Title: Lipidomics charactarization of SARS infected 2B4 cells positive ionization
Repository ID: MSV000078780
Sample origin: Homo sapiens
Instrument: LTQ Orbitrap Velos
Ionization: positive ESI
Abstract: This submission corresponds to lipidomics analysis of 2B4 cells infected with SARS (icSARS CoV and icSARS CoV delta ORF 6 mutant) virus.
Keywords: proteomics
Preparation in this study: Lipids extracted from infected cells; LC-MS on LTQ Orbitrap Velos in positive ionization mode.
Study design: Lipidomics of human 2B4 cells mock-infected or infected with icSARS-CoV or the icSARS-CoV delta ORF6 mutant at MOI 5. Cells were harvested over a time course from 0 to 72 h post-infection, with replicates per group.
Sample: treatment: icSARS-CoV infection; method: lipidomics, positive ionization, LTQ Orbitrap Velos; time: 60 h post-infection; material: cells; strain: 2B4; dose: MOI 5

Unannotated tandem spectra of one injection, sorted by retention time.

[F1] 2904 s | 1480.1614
720.638:100 760.610:75 746.646:33 734.627:31 774.605:15 943.742:9 1421.262:9 748.659:7 747.634:5 721.491:5 761.650:4 719.665:4 903.789:4 733.636:3 762.645:3

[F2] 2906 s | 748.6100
184.042:100 185.021:27 186.007:11 364.237:6

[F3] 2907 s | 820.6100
184.027:100 679.590:11 552.377:11 760.578:5

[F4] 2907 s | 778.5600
637.578:100 392.302:37 393.306:33 390.292:32 418.324:25 760.621:22 394.282:18 387.300:14 386.284:13 364.283:12 389.328:11 415.325:7 385.270:6 361.259:5 638.287:4

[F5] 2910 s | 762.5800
184.040:100 185.017:30 186.061:11

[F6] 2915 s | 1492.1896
746.670:100 760.668:19 772.684:11 720.641:11 929.757:7 747.688:5 1433.274:5 745.768:4

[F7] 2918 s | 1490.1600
746.640:100 744.608:64 720.624:44 770.634:35 772.661:16 758.625:13 760.712:12 1431.208:10 718.595:10 927.679:9 784.618:6 745.614:5 929.774:5 734.636:5 953.794:3 732.670:3

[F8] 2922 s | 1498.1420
762.945:100 776.666:68 735.670:55 933.891:46 736.885:41 749.835:41 760.575:38 780.797:37 747.537:35 977.965:35 885.663:34 723.880:33 904.685:33 773.660:31 748.875:31 778.738:30 764.585:30 996.673:30

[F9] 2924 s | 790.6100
183.993:100 184.985:21 649.540:10 605.562:7 185.977:6 406.279:4 747.508:4

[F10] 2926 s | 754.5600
393.287:100 392.302:65 394.301:59 613.591:43 736.586:31 362.272:25 363.274:15 361.261:14 390.311:4 365.266:4 695.491:3 364.275:3

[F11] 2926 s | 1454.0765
720.595:100 734.645:69 748.591:17 721.796:10 746.708:10 722.614:9 917.758:8 733.726:8 747.644:7 707.629:6 735.638:6 719.624:5 1394.752:5 736.649:5 706.743:4 732.662:3 1395.381:3

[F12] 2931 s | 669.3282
613.475:100 652.253:97 295.267:78 340.015:23 557.439:9 277.276:9 650.884:6
